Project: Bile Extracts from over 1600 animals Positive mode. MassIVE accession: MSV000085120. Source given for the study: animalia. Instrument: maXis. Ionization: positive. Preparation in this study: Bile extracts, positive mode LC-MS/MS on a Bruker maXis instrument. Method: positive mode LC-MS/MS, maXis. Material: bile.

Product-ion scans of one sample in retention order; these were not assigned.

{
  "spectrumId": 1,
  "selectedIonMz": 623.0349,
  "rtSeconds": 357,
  "ions": [[269.943,4],[287.951,7],[289.942,6],[291.939,6],[331.952,12],[333.945,5],[351.961,9],[353.957,6],[393.968,20],[395.968,5],[413.979,13],[415.971,16],[416.966,5],[455.987,18],[457.983,7],[475.987,15],[477.987,37],[478.991,5],[540.006,100],[541.009,14],[558.013,25],[623.032,88]]
}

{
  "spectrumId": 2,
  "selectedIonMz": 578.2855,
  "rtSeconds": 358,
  "ions": [[121.104,5],[190.954,9],[216.981,5],[365.320,4],[501.234,5],[519.255,12],[520.207,5],[520.256,12],[521.251,5],[537.221,24],[537.259,35],[538.257,19],[539.240,8],[539.265,10],[555.264,100],[556.102,4],[556.273,30],[557.228,9],[557.273,22],[573.280,20],[574.285,7],[578.287,6]]
}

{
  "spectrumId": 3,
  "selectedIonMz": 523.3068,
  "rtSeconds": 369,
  "ions": [[98.985,6],[104.104,13],[125.002,7],[184.072,100],[185.066,3],[185.082,4],[186.067,3],[258.113,5],[339.219,3],[407.291,3],[407.328,9],[425.294,3],[425.339,11],[426.349,3],[443.346,6],[444.354,3],[458.160,3],[461.041,3],[486.277,3],[490.188,3],[504.350,3],[508.205,5]]
}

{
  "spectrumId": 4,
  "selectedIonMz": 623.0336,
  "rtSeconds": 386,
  "ions": [[184.070,6],[267.940,6],[287.947,7],[289.941,10],[290.925,7],[311.946,6],[329.960,6],[331.949,11],[351.959,11],[373.963,7],[393.970,23],[413.976,14],[415.967,15],[455.982,20],[457.986,7],[475.990,26],[477.988,50],[539.881,6],[540.004,100],[541.011,14],[558.017,38],[623.032,99]]
}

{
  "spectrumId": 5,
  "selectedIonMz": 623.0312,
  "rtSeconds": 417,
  "ions": [[287.941,7],[289.942,11],[290.918,5],[331.951,9],[333.953,5],[349.959,5],[351.963,15],[391.970,5],[393.969,26],[395.966,5],[413.976,17],[415.970,18],[455.977,19],[457.986,8],[475.958,8],[475.998,23],[477.990,40],[540.006,100],[541.012,13],[558.020,35],[559.022,7],[623.038,79]]
}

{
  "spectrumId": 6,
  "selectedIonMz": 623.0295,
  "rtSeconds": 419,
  "ions": [[269.934,7],[287.948,6],[289.940,8],[292.923,7],[329.964,7],[331.952,10],[351.958,12],[352.951,9],[353.950,8],[373.953,7],[393.969,22],[395.967,7],[413.974,20],[415.974,15],[455.989,18],[475.995,18],[477.989,44],[478.988,6],[540.009,100],[541.010,13],[558.016,32],[623.033,76]]
}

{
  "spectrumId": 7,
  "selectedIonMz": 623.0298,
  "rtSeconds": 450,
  "ions": [[289.944,8],[290.923,9],[331.960,10],[333.950,7],[351.962,11],[353.943,7],[373.961,7],[393.962,17],[395.962,7],[413.976,25],[415.972,12],[455.981,24],[457.980,7],[475.994,25],[477.989,38],[478.969,7],[539.925,10],[540.006,90],[541.006,16],[558.016,51],[559.027,7],[623.037,100]]
}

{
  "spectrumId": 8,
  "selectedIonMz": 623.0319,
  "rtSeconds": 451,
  "ions": [[125.991,8],[269.940,11],[274.930,6],[289.941,17],[331.952,20],[333.949,9],[351.966,11],[373.969,8],[391.976,7],[393.970,34],[413.979,20],[415.973,18],[455.985,25],[457.982,8],[475.990,27],[477.988,41],[539.923,10],[540.004,100],[540.990,11],[558.012,31],[559.014,7],[623.031,100]]
}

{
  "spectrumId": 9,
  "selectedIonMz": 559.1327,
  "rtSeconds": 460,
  "ions": [[133.082,6],[198.973,6],[216.928,8],[220.939,6],[236.888,6],[258.876,8],[309.900,7],[559.132,100]]
}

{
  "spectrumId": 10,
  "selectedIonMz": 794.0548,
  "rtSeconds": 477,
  "ions": [[146.982,5],[184.073,100],[185.077,11],[186.076,3],[605.552,2],[621.497,5],[622.493,4],[651.468,2],[651.533,3],[652.553,3],[745.473,5],[746.469,2],[782.552,8],[783.593,4],[784.588,4],[790.599,3]]
}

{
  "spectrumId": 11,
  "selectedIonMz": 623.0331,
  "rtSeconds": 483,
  "ions": [[125.994,6],[226.952,6],[245.923,9],[246.930,7],[248.975,6],[270.981,8],[289.937,10],[329.964,7],[331.944,7],[373.965,12],[393.972,19],[395.974,7],[413.977,19],[415.973,19],[416.970,6],[455.994,34],[475.989,19],[477.990,43],[540.002,100],[541.012,12],[558.016,30],[623.032,81]]
}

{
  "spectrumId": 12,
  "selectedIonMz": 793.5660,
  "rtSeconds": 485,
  "ions": [[146.982,4],[184.073,100],[185.076,9],[621.476,4],[651.535,12],[652.525,5],[745.477,6],[746.501,2],[782.560,4],[783.570,3]]
}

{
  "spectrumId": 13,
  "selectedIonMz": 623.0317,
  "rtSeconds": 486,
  "ions": [[125.992,6],[245.932,5],[269.942,6],[289.941,6],[290.930,6],[329.953,5],[331.956,19],[351.958,13],[352.949,6],[393.974,21],[394.981,5],[413.976,13],[415.973,20],[455.982,16],[475.986,15],[477.985,43],[478.996,5],[539.887,5],[540.006,100],[541.000,12],[558.013,26],[623.033,67]]
}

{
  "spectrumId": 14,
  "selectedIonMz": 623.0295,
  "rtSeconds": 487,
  "ions": [[267.936,11],[287.946,12],[289.950,12],[290.930,10],[329.961,10],[331.949,25],[351.956,15],[393.925,9],[393.965,31],[413.954,14],[413.982,27],[415.918,10],[415.970,24],[455.981,19],[457.985,12],[475.987,19],[477.987,47],[478.964,10],[540.002,95],[540.996,12],[558.018,41],[623.027,100]]
}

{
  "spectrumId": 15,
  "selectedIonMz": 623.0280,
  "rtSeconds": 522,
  "ions": [[125.986,11],[158.968,11],[216.928,10],[226.954,11],[274.916,8],[287.944,8],[291.931,9],[311.937,8],[331.951,14],[351.963,11],[353.947,11],[393.967,21],[395.970,11],[413.973,32],[415.970,17],[455.987,26],[475.994,30],[477.985,49],[540.007,100],[541.004,13],[558.021,38],[623.030,92]]
}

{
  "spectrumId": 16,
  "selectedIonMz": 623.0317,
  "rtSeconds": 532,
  "ions": [[158.936,14],[167.997,15],[216.926,34],[226.949,40],[248.973,11],[269.932,11],[329.961,16],[331.963,10],[351.960,12],[393.968,39],[395.971,17],[413.981,29],[415.957,13],[415.982,13],[455.987,21],[457.990,13],[475.988,18],[477.986,57],[540.009,100],[541.009,25],[558.009,27],[623.028,90]]
}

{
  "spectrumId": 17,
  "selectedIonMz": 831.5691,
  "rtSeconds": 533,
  "ions": [[146.982,62],[158.960,13],[184.073,100],[185.078,8],[200.951,15],[216.929,7],[218.923,11],[226.901,11],[226.953,58],[352.906,9],[362.934,11],[488.881,7],[625.506,9],[626.520,9],[647.501,52],[648.507,22],[649.519,18],[652.604,7],[771.497,31],[772.489,11],[773.506,14],[774.524,8]]
}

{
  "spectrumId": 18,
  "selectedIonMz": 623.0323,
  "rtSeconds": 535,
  "ions": [[125.991,9],[158.964,10],[200.950,17],[216.922,25],[226.949,30],[267.936,10],[331.955,11],[351.964,9],[352.943,12],[354.937,10],[393.978,25],[395.956,14],[413.975,21],[415.963,17],[455.992,19],[475.971,10],[475.996,13],[477.982,47],[540.003,100],[541.013,9],[558.026,33],[623.028,89]]
}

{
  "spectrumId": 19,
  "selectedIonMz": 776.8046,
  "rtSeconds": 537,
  "ions": [[146.981,100],[158.962,14],[164.007,10],[184.045,13],[184.074,74],[200.953,37],[216.918,11],[218.922,8],[226.957,22],[232.913,14],[239.237,9],[336.925,15],[378.922,9],[385.268,20],[386.276,11],[491.246,9],[575.485,37],[576.484,9],[597.484,69],[598.480,12],[721.472,53],[722.486,13]]
}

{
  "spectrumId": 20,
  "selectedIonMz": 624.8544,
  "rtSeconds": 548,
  "ions": [[158.962,5],[200.952,6],[216.924,14],[218.916,6],[226.951,17],[248.978,2],[329.953,5],[331.961,3],[393.971,6],[413.977,7],[455.973,4],[476.003,4],[477.912,2],[477.975,4],[540.006,15],[540.982,2],[541.032,2],[558.026,5],[621.846,3],[621.897,6],[622.036,100],[623.029,21]]
}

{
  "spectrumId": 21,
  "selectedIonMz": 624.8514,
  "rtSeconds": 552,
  "ions": [[158.963,8],[200.950,4],[204.984,4],[206.968,3],[216.921,11],[218.919,3],[226.950,18],[274.932,3],[353.974,3],[413.973,4],[414.961,3],[415.976,3],[455.990,3],[457.963,3],[475.978,6],[477.988,6],[479.001,3],[540.008,16],[558.020,5],[621.864,4],[622.026,100],[623.022,20]]
}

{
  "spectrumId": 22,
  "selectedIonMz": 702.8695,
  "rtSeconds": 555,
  "ions": [[158.966,22],[200.951,12],[216.912,4],[226.951,100],[227.949,9],[232.910,5],[242.934,4],[258.909,5],[277.064,4],[294.939,9],[310.934,4],[362.854,4],[362.920,18],[505.239,4]]
}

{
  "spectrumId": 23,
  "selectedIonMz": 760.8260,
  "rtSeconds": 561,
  "ions": [[125.000,4],[158.963,4],[164.013,2],[184.072,100],[185.075,6],[186.080,2],[200.951,5],[216.922,13],[218.896,3],[218.921,4],[226.951,29],[294.926,3],[336.920,2],[352.886,6],[354.896,2],[420.888,3],[623.490,7],[624.512,3],[758.576,4]]
}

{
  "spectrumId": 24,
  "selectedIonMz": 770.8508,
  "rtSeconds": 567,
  "ions": [[158.933,4],[158.964,18],[164.012,4],[200.950,12],[206.893,8],[216.918,7],[226.952,100],[244.973,4],[252.282,5],[264.263,33],[265.271,7],[294.931,10],[328.330,4],[336.937,6],[341.300,4],[355.050,3],[362.929,25],[430.911,11],[592.557,7],[598.852,5],[627.527,7],[628.528,4]]
}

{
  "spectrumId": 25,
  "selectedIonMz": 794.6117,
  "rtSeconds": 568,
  "ions": [[106.973,6],[158.966,16],[184.074,10],[190.925,5],[200.955,14],[216.923,27],[218.923,10],[226.953,86],[270.001,6],[270.937,6],[270.980,8],[328.876,6],[336.925,5],[344.873,6],[352.904,7],[393.146,6],[420.948,5],[650.524,12],[654.583,5],[776.603,6],[781.585,6],[794.618,100]]
}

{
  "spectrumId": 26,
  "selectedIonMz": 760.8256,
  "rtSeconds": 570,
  "ions": [[158.966,4],[184.021,5],[184.073,100],[185.077,7],[200.952,3],[216.919,18],[218.920,7],[226.954,34],[352.890,8],[362.928,3],[420.896,3],[430.924,2],[621.481,2],[623.456,2],[623.507,3]]
}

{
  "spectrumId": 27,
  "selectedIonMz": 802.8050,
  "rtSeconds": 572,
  "ions": [[135.007,7],[146.984,60],[158.964,18],[184.074,45],[189.014,8],[200.930,9],[200.955,50],[216.907,9],[226.949,100],[270.975,17],[294.946,15],[328.910,10],[362.908,10],[394.888,10],[396.869,8],[420.891,11],[462.874,8],[619.466,11],[621.486,11],[622.494,9],[745.476,12],[746.490,19]]
}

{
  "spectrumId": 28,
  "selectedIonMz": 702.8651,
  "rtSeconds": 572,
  "ions": [[158.962,22],[162.999,2],[184.051,3],[184.075,6],[200.920,3],[200.952,18],[206.906,2],[216.922,4],[226.950,100],[227.956,4],[260.942,2],[270.977,3],[272.888,3],[294.947,8],[300.898,3],[362.923,9],[430.895,3],[430.925,3]]
}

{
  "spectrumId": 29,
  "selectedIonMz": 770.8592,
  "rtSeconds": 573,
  "ions": [[158.963,22],[164.011,5],[195.002,5],[200.946,4],[216.921,9],[218.920,7],[226.906,12],[226.952,100],[227.949,4],[243.942,5],[252.267,5],[264.266,11],[265.266,8],[270.977,5],[294.878,4],[294.943,11],[362.928,23],[430.909,5],[431.915,4],[437.185,4],[496.995,4],[628.538,9]]
}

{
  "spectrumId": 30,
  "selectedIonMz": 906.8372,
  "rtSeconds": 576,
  "ions": [[135.004,6],[146.978,6],[158.970,13],[200.954,17],[216.924,25],[218.913,9],[226.896,7],[226.951,100],[227.955,8],[242.962,6],[268.936,6],[270.969,12],[294.936,26],[300.900,8],[336.905,8],[362.922,26],[422.876,6],[430.879,11],[430.915,30],[498.904,12],[566.898,6],[780.503,6]]
}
